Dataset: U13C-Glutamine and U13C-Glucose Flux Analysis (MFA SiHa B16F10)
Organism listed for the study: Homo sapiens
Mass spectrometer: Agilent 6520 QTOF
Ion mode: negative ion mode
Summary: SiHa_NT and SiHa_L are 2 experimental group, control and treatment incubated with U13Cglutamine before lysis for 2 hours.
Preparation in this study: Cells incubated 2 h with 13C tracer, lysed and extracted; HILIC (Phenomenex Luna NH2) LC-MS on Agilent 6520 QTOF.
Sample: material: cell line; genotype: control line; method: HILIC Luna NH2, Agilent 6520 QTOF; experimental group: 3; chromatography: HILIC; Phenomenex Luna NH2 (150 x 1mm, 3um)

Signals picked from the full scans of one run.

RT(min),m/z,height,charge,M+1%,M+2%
7.16,203.074,1.8e3,-,-,-
7.16,544.530,1.5e3,-,-,-
7.16,605.550,1.2e3,-,-,-
7.16,147.057,1.2e3,-,-,-
7.16,583.512,1.0e3,-,-,-
7.17,604.551,1.8e3,-,-,-
7.17,538.511,1.5e3,-,-,-
7.17,606.556,1.5e3,-,-,-
7.17,238.024,1.1e3,-,-,-
7.17,354.853,1.1e3,-,-,-
7.19,227.201,1.8e3,-,-,-
7.19,359.116,1.6e3,-,-,-
7.19,157.085,1.1e3,-,-,-
7.21,182.071,3.1e3,-,-,-
7.21,822.584,2.2e3,-,-,-
7.21,847.608,2.2e3,-,-,-
7.21,854.561,1.3e3,-,-,-
7.21,782.497,1.0e3,-,-,-
7.21,331.265,1.0e3,-,-,-
7.22,940.648,2.5e3,1,46,-
7.22,179.056,1.5e3,-,-,-
7.22,480.175,1.2e3,-,-,-
7.22,276.053,1.2e3,-,-,-
7.24,384.125,1.4e3,-,-,-
7.26,835.531,3.5e3,-,-,-
7.27,235.180,2.7e3,-,-,-
7.27,173.092,1.2e3,-,-,-
7.27,349.058,1.0e3,-,-,-
7.29,599.231,3.9e3,-,-,-
7.29,262.069,2.7e3,-,-,-
7.29,603.544,1.0e3,-,-,-
7.31,147.062,1.5e3,-,-,-
7.31,212.077,1.4e3,-,-,-
7.31,601.235,1.1e3,-,-,-
7.31,174.099,1.1e3,-,-,-
7.31,134.056,1.1e3,-,-,-
7.32,479.172,2.1e3,-,-,-
7.32,390.811,1.0e3,-,-,-
7.34,784.513,1.8e3,-,-,-
7.34,388.814,1.4e3,-,-,-
7.36,93.034,2.2e3,-,-,-
7.36,171.136,1.6e3,-,-,-
7.36,811.528,1.0e3,-,-,-
7.37,381.108,2.3e3,-,-,-
7.37,480.168,1.2e3,-,-,-
7.39,758.500,3.7e3,-,-,-
7.39,477.164,1.3e3,-,-,-
7.39,217.066,1.1e3,-,-,-
7.41,120.039,2.3e3,-,-,-
7.41,173.958,1.4e3,-,-,-
7.41,620.439,1.0e3,-,-,-
7.44,448.304,1.9e3,-,-,-
7.44,272.100,1.5e3,-,-,-
7.44,785.516,1.1e3,-,-,-
7.46,174.102,1.7e3,-,-,-
7.46,389.307,1.5e3,-,-,-
7.46,352.851,1.2e3,-,-,-
7.46,307.107,1.0e3,-,-,-
7.49,618.429,3.5e3,-,-,-
7.51,193.059,3.1e3,-,-,-
7.51,810.525,1.9e3,-,-,-
7.51,289.058,1.3e3,-,-,-
7.51,622.445,1.2e3,-,-,-
7.51,173.096,1.1e3,-,-,-
7.52,616.429,3.1e3,-,-,-
7.52,759.502,1.9e3,-,-,-
7.52,205.158,1.2e3,-,-,-
7.54,806.990,2.1e3,-,-,-
7.54,474.058,1.2e3,-,-,-
7.56,837.546,2.3e3,-,-,-
7.56,172.096,2.1e3,-,-,-
7.56,163.998,1.3e3,-,-,-
7.56,157.085,1.0e3,-,-,-
7.56,624.451,1.0e3,-,-,-
7.56,485.082,1.0e3,-,-,-
7.57,158.081,1.8e3,-,-,-
7.57,885.583,1.7e3,-,-,-
7.57,466.175,1.6e3,-,-,-
7.57,619.431,1.4e3,-,-,-
7.57,241.975,1.2e3,-,-,-
7.59,328.066,1.4e3,-,-,-
7.59,617.438,1.2e3,-,-,-
7.61,179.055,1.5e3,-,-,-
7.61,487.078,1.3e3,1,41,-
7.61,352.855,1.1e3,-,-,-
7.62,846.597,2.6e3,-,-,-
7.64,212.078,1.1e3,-,-,-
7.66,193.055,2.6e3,-,-,-
7.69,345.104,1.2e3,-,-,-
7.71,177.039,2.9e3,-,-,-
7.72,227.200,1.8e3,-,-,-
7.74,157.121,1.8e3,-,-,-
7.74,343.037,1.5e3,-,-,-
7.76,331.266,1.4e3,-,-,-
7.77,845.610,3.9e3,-,-,-
7.77,148.040,1.2e3,-,-,-
7.79,121.029,2.0e3,-,-,-
7.79,208.069,1.7e3,-,-,-
7.79,353.143,1.3e3,-,-,-
7.79,419.964,1.0e3,-,-,-
